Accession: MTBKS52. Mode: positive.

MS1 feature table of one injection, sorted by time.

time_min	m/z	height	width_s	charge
9.50	169.972	1.6e1	5	-
9.50	187.943	8.8e0	4	-
9.50	113.961	6.2e1	31	-
9.51	171.985	1.1e1	6	-
9.51	138.974	8.1e0	4	-
9.52	154.982	2.2e1	7	-
9.52	102.030	9.1e0	3	-
9.53	130.962	5.5e1	19	-
9.53	156.967	1.2e1	4	-
9.53	100.006	9.1e0	4	-
9.54	145.935	1.5e1	3	-
9.56	115.963	2.1e1	7	-
9.56	157.078	1.3e1	11	-
9.56	117.959	1.0e1	6	-
9.56	149.945	8.1e0	5	-
9.56	113.016	1.3e1	3	-
9.57	154.991	1.4e1	9	-
9.58	158.002	1.7e1	7	-
9.58	140.955	1.0e1	4	-
9.59	113.011	9.1e0	3	-
9.61	139.983	2.4e1	3	-
9.63	130.965	5.3e1	4	-
9.65	169.974	1.4e1	6	-
9.66	143.954	2.0e1	5	-
9.68	159.961	1.2e1	7	-
9.68	140.956	9.1e0	4	-
9.69	184.987	1.9e1	7	-
9.70	140.991	1.5e1	16	-
9.70	100.010	8.1e0	7	-
9.71	111.980	2.3e1	5	-
9.72	186.951	4.3e1	4	-
9.72	139.981	2.8e1	3	-
9.72	115.963	1.5e1	3	-
9.73	112.958	1.6e1	7	-
9.75	143.953	2.2e1	3	-
9.77	145.944	1.6e1	4	-
9.77	101.065	1.1e1	4	-
9.78	100.506	3.0e1	49	-
9.79	186.956	4.4e1	3	-
9.80	110.016	3.8e1	16	-
9.80	113.010	8.1e0	5	-
9.83	165.986	1.0e1	3	-
9.84	111.517	1.8e1	13	-
9.86	186.951	5.3e1	4	-
9.86	154.965	1.5e1	4	-
9.86	199.984	1.1e1	3	-
9.87	303.871	1.0e1	4	-
9.90	183.075	1.9e1	12	-
9.90	171.987	1.3e1	2	-
9.90	157.079	1.3e1	2	-
9.92	128.948	5.3e1	33	-
9.92	102.028	1.1e1	6	-
9.93	113.961	5.1e1	6	-
9.93	159.960	1.7e1	5	-
9.94	112.956	1.6e1	10	-
9.95	140.992	1.2e1	4	-
9.96	154.975	1.4e1	4	-
9.96	130.006	9.1e0	3	-
9.97	141.958	4.7e1	5	1
9.98	186.955	4.8e1	10	-
9.99	169.973	1.9e1	18	-
9.99	114.969	1.2e1	7	-
10.00	143.065	8.7e0	4	-
10.00	101.064	9.4e0	5	-
10.01	112.513	1.0e1	4	-
10.03	111.981	2.2e1	18	-
10.04	157.080	1.2e1	3	-
10.05	139.985	3.2e1	26	-
10.05	117.935	1.5e1	3	-
10.06	158.005	1.5e1	8	-
10.06	171.986	9.1e0	4	-
10.08	128.952	4.3e1	4	-
10.08	184.982	2.1e1	4	-
10.08	460.266	1.3e1	4	-
10.11	337.230	2.1e1	4	-
10.11	130.964	5.1e1	58	-
10.11	141.956	4.7e1	19	-
10.11	101.068	1.3e1	6	-
10.12	157.998	1.4e1	11	-
10.12	140.987	9.0e0	4	-
10.14	113.962	6.2e1	27	-
10.14	110.016	3.5e1	22	-
10.14	149.946	8.8e0	3	-
10.15	112.515	1.2e1	8	-
10.16	117.957	1.2e1	6	-
10.16	101.072	8.1e0	6	-
10.17	100.506	3.1e1	35	-
10.17	112.954	1.4e1	4	-
10.18	338.249	8.9e0	6	-
10.19	182.977	1.6e1	3	-
10.20	112.512	1.1e1	3	-
10.21	360.300	8.1e0	7	-
10.23	730.264	3.2e1	4	-
10.23	700.337	2.4e1	3	-
10.23	139.981	2.4e1	3	-
10.23	367.146	2.3e1	7	-
10.23	732.276	1.1e1	5	-
10.24	353.262	6.3e1	16	1
10.24	115.961	2.0e1	4	-
10.24	142.986	9.1e0	3	-
10.25	169.977	1.9e1	5	-
10.25	158.003	1.4e1	3	-
10.26	186.957	4.6e1	4	-
10.27	337.237	2.7e1	4	-
10.28	694.384	2.8e1	7	-
10.30	128.947	5.3e1	11	-
10.30	143.957	2.3e1	6	-
10.31	139.984	2.9e1	6	-
10.32	695.379	9.1e0	5	-
10.33	114.965	8.2e0	6	-
10.33	128.951	4.6e1	8	-
10.33	497.310	2.3e1	6	-
10.33	261.216	1.2e1	4	-
10.34	476.266	5.0e1	8	-
10.34	112.960	1.5e1	6	-
10.34	165.985	8.1e0	6	-
10.35	381.252	3.3e1	12	-
10.38	184.977	1.7e1	3	-
10.38	154.986	1.5e1	6	-
10.39	111.982	2.5e1	7	-
10.39	695.415	1.0e1	4	-
10.40	130.960	3.4e1	9	-
10.40	182.976	1.1e1	6	-
10.40	153.977	1.0e1	6	-
10.40	100.011	8.9e0	4	-
10.40	143.065	8.1e0	5	-
10.41	110.015	3.7e1	19	-
10.42	101.071	1.0e1	5	-
10.42	112.517	9.9e0	5	-
10.43	128.950	4.3e1	7	-
10.43	115.964	2.9e1	10	-
10.43	241.885	1.7e1	4	-
10.45	141.957	4.8e1	8	-
10.45	157.998	1.6e1	8	-
10.46	139.983	2.9e1	13	-
10.46	113.014	1.4e1	29	-
10.47	476.270	3.9e1	5	-
10.47	112.950	1.5e1	5	-
10.48	520.269	4.6e1	7	-
10.48	367.137	2.5e1	3	-
10.49	730.273	4.4e1	8	-
10.49	335.252	2.5e1	11	-
10.49	354.272	1.9e1	4	-
10.49	261.218	1.2e1	6	-
10.50	145.928	1.3e1	3	-
10.51	111.518	2.2e1	18	-
10.51	144.980	8.1e0	5	-
10.51	100.009	8.1e0	5	-
10.53	694.394	2.6e1	8	-
10.53	157.082	1.5e1	4	-
10.55	261.215	1.2e1	5	-
10.56	117.958	1.0e1	4	-
10.56	492.266	1.0e1	4	-
10.57	141.960	4.5e1	4	-
10.57	112.511	1.4e1	6	-
10.57	113.010	1.2e1	7	-
10.57	143.065	9.1e0	4	-
10.58	110.016	3.3e1	13	-
10.58	184.983	2.6e1	4	-
10.59	157.998	1.6e1	12	-
10.59	112.956	1.5e1	10	-
10.59	100.006	8.4e0	9	-
10.60	171.983	1.0e1	6	-
10.60	258.885	1.0e1	5	-
10.60	159.959	1.0e1	5	-
10.63	141.956	4.4e1	25	-
10.63	102.028	9.8e0	4	-
10.64	111.515	2.3e1	9	-
10.64	492.269	1.8e1	5	-
10.65	139.984	3.0e1	9	-
10.65	477.270	1.6e1	6	-
10.66	184.981	2.1e1	4	-
10.67	186.954	4.2e1	5	-
10.68	353.257	4.1e1	12	-
10.71	128.949	5.1e1	43	-
10.71	117.959	1.3e1	5	-
10.71	100.506	3.5e1	25	-
10.73	156.983	9.9e0	3	-
10.73	617.256	8.1e0	5	-
10.73	171.993	8.1e0	3	-
10.75	186.954	5.2e1	6	-
10.75	694.384	2.2e1	5	-
10.75	731.269	1.0e1	4	-
10.76	157.084	1.3e1	3	-
10.77	113.959	4.8e1	5	-
10.78	113.962	5.6e1	37	-
10.78	110.015	3.0e1	18	-
10.78	115.964	2.4e1	14	-
10.78	159.965	9.1e0	4	-
10.79	184.978	2.4e1	7	-
10.79	165.981	1.1e1	5	-
10.80	111.979	1.6e1	6	-
10.80	112.960	1.3e1	5	-
10.80	182.985	9.5e0	4	-
10.81	158.001	1.1e1	3	-
10.82	113.012	1.7e1	12	-
10.82	143.957	2.6e1	22	-
10.82	112.515	1.6e1	16	-
10.82	101.069	1.3e1	9	-
10.83	159.961	1.2e1	5	-
10.85	130.963	3.5e1	13	-
10.85	139.987	3.1e1	5	-
10.85	117.944	1.6e1	3	-
10.88	100.009	9.1e0	11	-
10.91	138.975	1.1e1	3	-
10.93	128.951	3.3e1	3	-
10.93	115.961	2.9e1	11	-
10.93	157.996	1.7e1	4	-
10.94	277.213	6.1e1	8	-
10.96	100.506	3.2e1	15	-
10.96	154.987	1.6e1	3	-
10.96	117.954	1.3e1	2	-
10.97	111.516	2.5e1	14	-
10.98	113.962	5.7e1	13	-
10.99	186.956	4.4e1	3	-
10.99	184.982	2.5e1	5	-
11.00	139.984	3.4e1	7	-
11.04	182.978	1.4e1	5	-
11.04	112.512	2.0e1	4	-
11.04	143.068	9.1e0	6	-
11.04	114.964	8.2e0	4	-
11.05	506.252	8.7e0	6	-
11.07	527.228	3.6e1	18	-
11.07	113.012	1.6e1	10	-
11.08	334.246	2.0e1	5	-
11.09	110.014	3.6e1	6	-
11.09	140.991	1.8e1	8	-
11.09	487.232	1.8e1	4	-
11.09	100.009	1.1e1	4	-
11.11	528.214	1.2e1	6	-
11.11	112.516	1.1e1	4	-
11.11	559.156	9.5e0	6	-
11.14	505.244	3.1e1	5	-
11.14	139.986	3.0e1	5	-
11.14	159.966	1.1e1	5	-
11.15	112.513	1.6e1	8	-
11.15	144.975	1.0e1	4	-
11.15	479.292	3.5e1	5	-
11.16	141.955	4.5e1	5	-
11.16	130.962	2.7e1	6	-
11.16	154.983	1.4e1	4	-
11.17	487.233	2.1e1	3	-
11.17	126.960	1.3e1	6	-
11.18	101.067	1.4e1	5	-
11.19	128.947	3.2e1	8	-
11.20	580.270	2.2e1	3	-
11.20	111.980	1.9e1	6	-
11.20	153.968	1.1e1	4	-
11.20	130.008	8.6e0	7	-
11.20	241.877	2.1e1	14	-
11.20	145.949	1.5e1	5	-
11.21	139.981	3.3e1	3	-
11.21	100.008	1.1e1	10	-
11.22	635.180	1.2e1	6	-
11.23	579.265	4.9e1	15	-
11.24	113.015	1.4e1	5	-
11.25	141.958	5.6e1	5	-
11.26	113.962	4.9e1	39	-
11.26	337.265	1.5e1	6	-
11.26	354.271	1.3e1	4	-
11.27	538.292	1.3e1	6	-
11.28	601.254	1.5e1	3	-
11.28	114.969	9.9e0	4	-
11.29	632.173	1.2e1	11	-
11.29	157.078	1.2e1	3	-
11.30	101.503	8.1e0	4	-
11.31	452.229	1.1e1	6	-
11.31	159.961	1.1e1	3	-
11.31	114.070	8.1e0	5	-
11.32	140.995	1.7e1	4	-
11.32	169.976	1.3e1	4	-
11.33	141.954	4.5e1	5	-
11.33	139.991	3.3e1	4	-
11.34	632.192	1.1e1	4	-
11.34	114.964	9.1e0	9	-
11.36	184.984	2.9e1	6	-
11.37	186.960	3.9e1	9	-
11.37	100.010	8.1e0	5	-
11.38	529.245	2.7e1	3	-
11.39	353.261	2.4e1	4	-
11.40	487.238	4.3e1	6	-
11.40	130.961	2.5e1	7	-
11.40	469.228	2.5e1	4	-
11.40	528.224	1.1e1	5	-
11.41	115.960	2.6e1	8	-
11.42	139.986	3.2e1	8	-
11.42	101.067	1.4e1	7	-
11.43	469.223	2.4e1	6	-
11.43	336.255	2.4e1	5	-
11.43	507.262	2.2e1	2	-
11.43	157.998	1.5e1	3	-
11.43	111.980	1.4e1	6	-
11.44	186.953	3.3e1	5	-
11.44	529.235	3.0e1	7	-
11.44	165.984	1.0e1	4	-
11.45	452.225	1.7e1	5	-
11.48	558.155	1.3e1	5	-
11.48	112.956	1.2e1	5	-
11.50	186.958	3.5e1	3	-
11.50	527.233	2.3e1	3	-
11.50	112.515	1.9e1	12	-
11.51	110.014	3.3e1	43	-
11.51	532.336	1.6e1	5	-
11.51	100.010	1.3e1	6	-
11.52	353.260	5.2e1	10	-
11.52	101.007	8.1e0	4	-
11.53	336.261	2.3e1	4	-
11.53	538.293	1.7e1	7	-
11.54	128.950	3.3e1	17	-
11.56	128.945	3.0e1	16	-
11.56	182.977	2.2e1	5	-
11.56	154.987	1.7e1	6	-
11.57	527.227	1.6e1	4	-
11.59	101.070	1.0e1	8	-
11.59	111.517	3.3e1	28	-
11.59	619.266	1.1e1	4	-
11.62	140.994	1.9e1	9	-
11.62	101.065	1.4e1	3	-
11.62	538.305	1.2e1	4	-
11.63	112.951	1.5e1	5	-
11.63	480.297	1.3e1	4	-
11.64	115.964	1.8e1	3	-
11.64	597.295	1.5e1	8	-
11.65	141.957	5.3e1	8	-
11.65	353.265	4.4e1	10	-
11.65	336.256	1.9e1	6	-
11.67	115.961	2.3e1	17	-
11.70	130.966	2.4e1	6	-
11.70	117.955	1.5e1	4	-
11.70	154.984	1.2e1	4	-
11.71	111.514	2.9e1	4	-
11.72	186.961	4.6e1	4	-
11.72	111.981	2.0e1	15	-
11.73	159.969	1.0e1	8	-
11.75	113.012	2.0e1	11	-
11.76	100.008	1.4e1	4	-
11.77	337.272	2.0e1	4	-
11.77	169.976	1.3e1	5	-
11.77	101.007	8.1e0	4	-
11.78	184.979	2.3e1	3	-
11.78	101.068	1.3e1	5	-
11.80	138.974	8.1e0	6	-
11.80	111.517	3.6e1	12	-
11.81	111.976	2.0e1	8	-
11.81	140.990	1.6e1	3	-
11.83	113.961	4.4e1	33	-
11.83	128.949	3.4e1	22	-
11.84	496.318	1.3e1	5	-
11.86	143.956	3.2e1	3	-
11.86	241.883	2.1e1	7	-
11.86	117.953	1.0e1	5	-
11.87	433.217	1.1e1	5	-
11.89	165.987	1.2e1	3	-
11.90	335.252	3.1e1	3	-
11.91	141.959	5.7e1	4	-
11.91	130.966	2.4e1	7	-
11.91	117.957	1.4e1	4	-
11.91	223.981	1.1e1	6	-
11.91	154.964	1.0e1	6	-
11.91	101.504	9.1e0	11	-
11.91	241.877	1.8e1	6	-
11.92	102.029	9.1e0	4	-
11.95	533.359	2.4e1	6	-
11.95	113.010	1.6e1	5	-
11.96	484.372	4.3e1	7	-
11.96	496.330	1.0e1	2	-
11.97	159.963	1.2e1	4	-
11.97	140.948	1.2e1	7	-
11.97	111.516	3.1e1	5	-
11.97	186.957	2.9e1	4	-
11.98	446.302	2.1e1	5	-
11.99	440.345	4.4e1	3	-
11.99	379.292	4.2e1	5	-
11.99	485.365	1.5e1	3	-
12.00	489.328	4.8e1	4	-
12.01	184.981	3.4e1	11	-
12.01	455.197	1.0e1	4	-
12.02	358.262	3.3e1	3	-
12.02	158.004	9.4e0	2	-
12.02	100.005	9.1e0	4	-
12.02	102.027	8.8e0	5	-
12.02	379.301	4.6e1	9	-
12.02	396.324	3.4e1	5	-
12.04	112.965	1.1e1	6	-
12.04	137.959	8.4e0	7	-
12.05	440.350	4.7e1	2	-
12.05	424.350	2.8e1	4	-
12.05	371.265	2.7e1	8	-
12.05	577.397	1.3e1	5	-
12.06	112.514	1.9e1	29	-
12.07	101.068	1.2e1	3	-
12.08	158.958	5.2e1	5	-
12.08	379.296	3.6e1	10	-
12.08	380.318	2.8e1	4	-
12.08	157.076	1.6e1	5	-
12.08	137.959	8.4e0	7	-
12.08	256.906	8.1e0	5	-
12.09	140.994	2.6e1	7	-
12.09	243.882	1.6e1	13	-
12.10	489.329	3.2e1	5	-
